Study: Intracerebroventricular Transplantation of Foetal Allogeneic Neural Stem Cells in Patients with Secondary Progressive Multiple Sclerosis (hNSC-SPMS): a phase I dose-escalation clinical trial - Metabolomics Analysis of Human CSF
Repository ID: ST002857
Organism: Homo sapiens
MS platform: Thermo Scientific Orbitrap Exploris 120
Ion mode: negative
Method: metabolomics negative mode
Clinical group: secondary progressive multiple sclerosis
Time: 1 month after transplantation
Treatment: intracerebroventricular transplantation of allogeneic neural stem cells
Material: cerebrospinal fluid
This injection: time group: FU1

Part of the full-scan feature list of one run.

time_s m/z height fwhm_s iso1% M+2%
110 179.0565 3.6e6 1 4 7
110 187.1340 2.2e6 1 13 -
110 315.1814 1.4e6 1 18 -
111 227.0413 3.8e6 1 - -
111 299.0445 2.0e6 4 6 11
112 447.1344 1.7e6 1 - -
112 239.0776 2.8e7 6 7 7
112 299.0988 1.0e7 6 7 6
112 285.0831 5.3e6 6 8 7
112 275.0544 4.1e6 6 8 40
112 240.0773 2.7e6 6 13 6
112 181.0358 2.1e6 1 - -
113 242.1761 7.7e6 2 14 1
113 261.0984 3.6e6 1 10 7
113 321.1196 1.7e6 1 9 -
114 146.0248 1.6e6 1 11 -
115 223.0283 6.5e7 1 5 10
115 241.0389 2.1e7 1 - -
115 224.0280 9.6e6 1 5 6
115 242.0385 3.3e6 1 - -
115 277.0156 2.5e6 1 - -
115 287.0445 2.1e6 1 4 13
115 243.0357 2.0e6 1 - -
115 277.1843 3.1e6 2 13 3
116 165.0408 1.9e8 1 4 7
116 225.0619 4.8e7 1 7 7
116 166.0405 2.0e7 1 4 4
116 239.0597 1.6e7 1 5 14
116 149.0096 1.2e7 1 3 6
116 211.0464 5.2e6 1 5 7
116 141.0169 5.2e6 24 5 -
116 226.0616 5.0e6 1 10 -
116 240.0593 2.4e6 1 8 10
116 127.0013 1.4e6 16 6 -
116 261.0984 9.2e6 1 9 6
116 321.1196 2.5e6 1 10 7
116 307.1039 2.1e6 1 8 -
116 297.1530 7.5e6 1 19 5
117 223.0283 1.2e8 1 5 10
117 241.0389 3.2e7 1 4 10
117 265.1479 1.9e7 1 13 5
117 224.0280 1.7e7 1 6 7
117 299.0265 5.6e6 2 5 14
117 242.0385 5.1e6 1 6 5
117 277.0156 2.5e6 1 - -
117 287.0444 1.8e6 1 - -
117 305.0315 1.7e6 1 - -
117 221.1214 1.5e7 12 10 3
117 291.2000 2.3e6 1 18 -
118 311.1686 1.9e7 1 17 4
118 309.1743 3.1e6 1 18 -
119 353.2003 2.1e6 1 15 -
119 325.1843 1.8e7 1 19 4
119 215.1653 2.4e6 1 14 -
120 293.1793 4.7e6 1 - -
120 149.0608 1.5e6 2 - -
120 177.0773 6.1e6 1 6 6
120 317.0370 3.6e6 1 - -
120 377.0581 1.8e6 1 19 -
120 363.0425 1.6e6 1 - -
121 339.1998 1.0e7 1 19 5
121 293.1758 2.3e6 1 22 -
121 343.2125 1.4e6 1 23 -
122 223.0283 3.4e7 1 6 10
122 224.0280 5.1e6 1 6 4
122 315.0758 3.4e6 1 4 11
122 299.0265 3.3e6 2 3 14
122 301.0601 2.0e6 1 - -
122 373.0452 4.0e6 2 22 18
122 473.2827 1.4e6 1 32 -
123 223.0283 3.2e7 1 5 10
123 224.0279 5.0e6 1 - -
123 375.0245 2.2e6 1 22 18
123 255.0546 1.5e6 1 - -
124 297.0471 8.1e7 2 - -
124 298.0464 1.4e7 2 10 9
124 315.0578 1.1e7 2 - -
124 299.0442 1.1e7 2 4 5
124 351.0344 4.3e6 2 - -
124 316.0568 2.1e6 2 9 10
124 353.0314 2.0e6 2 - -
124 317.0546 1.6e6 2 - -
124 143.1078 2.6e6 2 10 -
124 365.0882 7.2e6 1 12 6
124 351.0725 1.9e6 1 - -
125 225.0076 1.7e7 1 5 10
125 226.0072 2.6e6 1 5 6
125 299.1864 1.9e6 1 16 -
126 389.3091 4.9e7 5 23 3
126 375.2935 1.2e7 6 - -
126 331.0527 2.2e6 1 - -
127 239.0594 2.9e9 1 - -
127 240.0594 4.1e8 1 8 7
127 241.0564 3.0e8 1 6 3
127 313.0784 1.7e8 1 4 12
127 224.0280 1.6e8 1 5 7
127 91.0221 3.2e7 1 - -
127 479.1266 2.7e7 1 33 20
127 314.0774 2.7e7 1 11 10
127 275.0364 3.9e6 1 - -
127 298.0465 3.6e6 2 - -
127 166.0404 3.4e6 1 - -
127 321.0626 2.7e6 2 - -
127 145.9631 2.5e6 87 - -
127 74.9908 2.4e6 1 - -
127 299.0441 2.4e6 1 - -
127 379.2162 1.6e6 2 - -
127 301.0060 1.5e6 2 - -
127 223.0282 1.1e9 1 5 9
127 165.0408 2.7e7 1 6 5
127 297.0471 1.8e7 1 - -
127 225.0076 1.8e7 1 - -
127 91.0211 5.5e6 1 - -
127 226.0070 3.0e6 1 - -
127 227.0217 2.9e6 1 - -
127 74.9900 2.6e6 1 - -
127 277.0332 2.4e6 1 - -
127 351.0344 2.4e6 1 - -
128 299.0808 1.8e7 1 8 10
128 285.0652 8.1e6 2 - -
128 149.0096 4.8e6 2 - -
128 315.0579 3.3e6 2 - -
128 300.0798 2.4e6 1 - -
128 286.0646 1.7e6 2 - -
128 239.1288 2.2e6 1 - -
128 243.1965 3.2e6 1 14 -
128 503.0306 2.4e6 1 30 56
128 373.0451 2.0e6 4 - -
128 377.0037 1.7e6 1 - -
129 375.0245 3.0e6 3 30 21
129 447.0641 1.5e6 2 33 -
129 223.1340 3.2e6 1 - -
129 300.0259 2.7e6 1 - -
129 227.1653 2.4e6 1 - -
129 301.0233 1.8e6 1 - -
129 371.2439 1.5e6 1 24 -
129 671.0997 1.5e6 6 57 -
129 169.1234 1.4e6 2 - -
129 275.0364 1.6e6 1 - -
130 299.0806 4.9e8 1 22 11
130 285.0652 4.9e7 1 5 10
130 286.0647 6.7e6 1 11 7
130 167.0201 4.7e6 2 - -
130 302.0770 3.9e6 1 18 -
130 209.0307 2.9e6 1 - -
130 303.0745 1.7e6 1 - -
130 397.1903 5.6e6 1 9 8
130 365.1641 3.9e6 10 13 12
130 595.1018 2.3e6 5 - -
130 157.1234 1.8e7 1 9 -
130 487.4189 2.7e6 1 28 -
131 473.2180 1.1e8 1 28 5
131 459.2025 1.5e7 1 28 4
131 449.1737 7.4e6 1 26 31
131 571.3278 2.7e6 1 - -
131 470.2611 1.8e6 7 25 -
131 371.0658 7.5e7 1 24 17
131 389.0766 1.2e7 1 21 14
131 425.0533 3.0e6 1 21 46
131 134.8947 1.8e6 4 - -
131 449.0433 1.5e6 2 33 26
131 359.0475 3.8e7 1 18 15
131 297.0472 1.8e7 2 4 16
131 345.0318 1.2e7 1 - -
131 300.0257 7.5e6 1 9 10
131 298.0467 3.1e6 2 12 14
131 431.0326 2.0e6 2 21 19
131 346.0305 2.0e6 1 - -
131 389.0943 1.8e6 2 - -
131 347.0288 1.7e6 1 - -
131 315.0578 1.5e6 2 - -
131 468.2900 1.6e6 10 - -
131 453.2710 1.6e6 12 21 -
132 445.3535 2.7e6 2 24 -
132 211.1339 2.3e6 1 - -
132 419.1515 1.6e6 9 - -
132 255.2330 1.4e6 25 - -
132 333.1380 2.6e6 1 9 10
133 389.3091 1.1e8 5 25 3
133 375.2936 1.8e7 5 20 -
133 365.2184 1.5e7 7 12 7
133 305.1974 1.1e7 8 - -
133 351.2028 5.2e6 4 11 -
133 533.4064 3.6e6 7 33 5
133 425.1854 1.8e6 8 - -
133 313.0965 1.4e6 1 - -
133 299.0264 2.1e7 2 4 12
133 300.0259 3.6e6 2 - -
134 134.8947 2.5e6 5 - -
134 373.0452 7.0e6 1 23 15
134 239.0234 5.9e6 1 5 11
134 257.1758 2.4e7 1 15 -
134 587.4714 2.6e6 1 33 -
134 329.0735 2.4e6 1 - -
135 313.0783 1.2e9 1 26 15
135 91.0221 2.4e8 1 2 3
135 297.0471 1.5e8 1 4 13
135 298.0467 2.8e7 1 10 10
135 165.0409 2.5e7 1 5 6
135 316.0743 1.8e7 1 12 -
135 92.0216 1.3e7 1 6 -
135 315.0584 8.3e6 1 - -
135 317.0723 7.8e6 1 - -
135 74.9908 6.8e6 1 - -
135 359.0840 3.1e6 1 - -
135 93.0013 3.0e6 1 - -
135 353.0488 2.9e6 1 - -
135 132.8679 2.7e6 3 - -
135 149.0094 2.2e6 1 - -
135 173.0252 1.6e6 1 - -
135 349.0551 5.8e7 1 16 47
135 373.0452 7.3e6 1 19 22
135 166.0405 2.5e6 1 - -
135 431.0326 2.4e6 2 - -
135 485.0197 1.7e6 1 - -
135 134.8648 1.7e6 11 - -
135 433.0665 1.5e6 1 - -
136 209.0127 3.2e6 1 - -
136 443.2422 3.2e6 8 22 40
136 501.0513 2.8e6 2 40 40
136 447.0640 2.2e6 2 - -
136 171.1391 5.8e7 1 9 -
136 501.4345 9.4e6 1 31 -
136 375.0245 3.0e6 2 21 18
136 341.1741 2.7e6 4 14 44
136 477.3438 2.3e6 1 - -
136 253.1421 1.7e6 1 - -
136 579.4119 1.4e6 1 - -
136 299.0265 1.6e7 1 - -
136 300.0257 3.0e6 1 - -
136 562.2238 2.9e6 1 - -
136 301.0233 2.0e6 1 - -
137 389.0764 1.5e8 1 25 17
137 449.0976 1.1e8 1 27 16
137 425.0532 6.5e7 1 25 51
137 435.0820 2.5e7 1 24 17
137 452.0722 1.3e7 1 23 17
137 429.0468 4.0e6 1 16 -
137 317.0370 1.7e6 1 - -
137 599.0603 1.6e7 1 42 28
137 449.0435 1.4e7 1 31 19
137 671.0998 1.3e7 1 57 38
137 521.0828 5.2e6 1 44 27
137 377.0038 4.8e6 1 - -
137 509.0644 2.6e6 1 - -
137 393.0702 1.7e6 1 - -
137 223.0283 9.8e7 1 6 10
137 224.0280 1.5e7 1 6 6
137 433.0663 3.1e6 1 23 -
138 349.0551 2.8e7 1 - -
138 351.0521 1.3e7 1 - -
138 350.0538 5.0e6 1 - -
138 241.0389 2.9e6 2 6 16
138 352.0508 2.2e6 1 - -
138 499.0720 2.0e6 1 39 57
138 313.0784 1.7e8 1 - -
138 373.0995 3.6e7 1 15 12
138 314.0777 3.1e7 1 11 9
138 315.0756 2.4e7 1 - -
138 359.0839 1.3e7 1 16 14
138 447.0642 1.9e6 1 - -
138 445.0848 1.5e6 1 28 -
138 353.0489 1.4e6 1 - -
138 387.0972 1.4e6 1 - -
138 535.0985 2.4e7 2 41 24
138 625.1486 6.4e6 2 50 32
138 635.0370 2.8e6 1 44 69
138 431.0327 2.6e6 1 25 20
138 688.1443 1.9e6 2 50 31
138 661.1253 4.9e6 2 49 63
139 433.0664 4.5e6 1 22 18
139 419.0507 1.7e6 1 - -
139 373.0451 2.9e7 1 23 18
139 409.0219 5.8e6 1 21 49
139 371.0659 1.8e6 1 24 -
139 365.2647 4.0e6 6 19 40
139 132.8679 1.8e6 4 - -
139 499.0721 1.6e6 1 29 42
140 185.1547 1.8e6 1 - -
141 433.0663 2.9e7 1 25 17
141 419.0507 4.5e6 1 21 15
141 373.0451 4.0e7 1 25 17
141 409.0219 1.2e7 1 23 53
141 449.0977 1.4e6 1 25 20
142 743.1392 1.1e7 2 65 49
142 671.0999 3.1e6 2 52 37
142 185.1547 2.5e6 1 13 -
142 779.1158 1.9e6 2 76 75
142 233.1547 2.1e6 1 - -
142 523.0621 1.4e6 1 41 23
142 333.2284 2.6e6 1 - -
143 433.3171 2.2e6 1 30 -
143 165.0408 7.3e8 1 4 7
143 423.0739 1.5e8 1 26 49
143 166.0405 7.5e7 1 4 4
143 149.0096 6.6e7 1 3 7
143 225.0620 1.9e7 1 7 7
143 427.0674 8.7e6 1 18 6
143 447.0640 8.1e6 1 25 22
143 150.0092 7.1e6 1 - -
143 467.2866 6.9e6 10 - -
143 387.0973 5.0e6 1 24 18
143 299.0265 3.8e6 2 - -
143 433.1028 2.8e6 1 26 15
143 450.0929 1.7e6 1 - -
143 226.0616 1.7e6 1 - -
144 158.9391 2.0e6 8 - -
144 132.8679 1.9e6 4 - -
144 373.0451 3.1e7 1 21 16
144 499.0720 1.6e7 1 32 48
144 463.0954 5.6e6 1 31 21
144 301.0057 4.8e6 1 - -
144 526.0910 3.8e6 1 33 19
145 449.0432 4.6e7 1 29 20
145 575.0700 3.8e7 1 43 60
145 521.0828 2.2e7 1 37 22
145 403.0921 1.6e7 1 21 14
145 377.0037 1.1e7 1 24 19
145 602.0891 9.8e6 1 39 23
145 599.0603 6.8e6 1 47 31
145 509.0645 5.7e6 1 30 16
145 635.0370 4.4e6 1 48 66
145 439.0689 4.1e6 1 - -
145 599.1147 3.2e6 1 38 30
145 657.0294 2.9e6 1 41 39
145 304.9643 2.6e6 1 - -
145 463.1133 2.3e6 1 22 -
145 585.0988 1.9e6 1 41 -
145 441.0657 1.8e6 1 - -
145 150.0092 1.6e6 3 - -
145 581.1041 1.5e6 1 49 -
145 539.0935 1.4e6 1 31 34
146 746.1683 8.9e6 3 57 43
146 729.1780 7.2e6 3 55 39
146 743.1938 1.4e6 3 - -
146 313.0785 9.5e7 3 3 15
146 719.1491 3.8e7 3 58 72
146 239.0596 6.3e7 3 6 10
146 223.0283 2.7e7 3 - -
146 297.0472 1.9e7 3 4 13
146 91.0221 1.8e7 3 2 -
146 314.0775 1.7e7 3 12 9
146 240.0593 1.0e7 3 - -
146 298.0465 3.9e6 3 - -
146 224.0279 3.6e6 3 - -
146 299.0265 3.0e6 1 - -
146 225.0251 2.5e6 3 11 -
146 205.1598 2.4e6 1 - -
146 315.0580 2.0e6 1 - -
147 377.0038 4.3e6 1 - -
147 451.0397 3.9e6 1 - -
147 603.0895 1.8e6 1 - -
147 445.3535 1.5e6 3 31 -
147 373.0452 1.9e7 1 23 17
147 499.0721 6.6e6 1 31 48
147 463.0954 2.9e6 1 32 18
147 301.0057 2.5e6 1 - -
147 132.8679 1.9e6 21 - -
147 431.3015 2.7e6 1 26 -
147 526.0910 2.5e6 1 27 20
147 407.2570 1.5e6 1 22 35
148 199.1704 3.4e6 1 13 -
148 447.1184 6.5e6 1 24 16
149 297.0471 3.2e7 2 3 13
149 423.0739 1.0e7 2 26 48
149 298.0466 5.4e6 2 10 10
149 315.0578 2.2e6 1 - -
149 387.0973 8.1e6 1 20 15
149 112.9856 2.1e6 31 - -
149 225.0076 1.7e6 3 - -
150 447.0640 1.4e7 2 30 20
150 483.0408 4.2e6 2 34 58
150 507.0852 3.4e6 2 35 19
151 365.2185 3.6e6 6 15 -
151 519.1036 3.2e6 2 43 27
151 305.1974 2.6e6 6 - -
151 645.1304 1.5e6 2 53 72
151 341.1740 1.4e6 6 12 -
151 391.3060 1.4e6 6 28 -
151 225.1860 3.2e6 1 14 -
151 389.3092 4.7e7 6 23 2
151 375.2936 4.5e6 6 20 -
151 365.2647 4.3e6 6 - -
151 367.2618 1.4e6 6 21 -
152 361.2595 9.7e6 1 19 2
152 635.0370 3.3e6 1 48 67
152 599.0603 2.9e6 1 46 32
152 337.2153 2.6e6 1 17 34
152 581.1041 5.5e6 1 42 23
152 449.0435 2.0e6 1 26 24
153 507.0851 1.7e7 1 36 20
153 493.0696 2.2e6 1 33 25
153 523.0621 2.1e6 1 - -
153 447.0640 1.2e7 1 29 20
153 483.0408 6.8e6 1 30 54
153 225.0076 2.8e6 2 - -
154 463.0589 1.1e7 1 30 22
154 589.0858 9.0e6 1 43 61
154 521.0828 5.0e6 1 38 42
154 616.1047 2.2e6 1 52 27
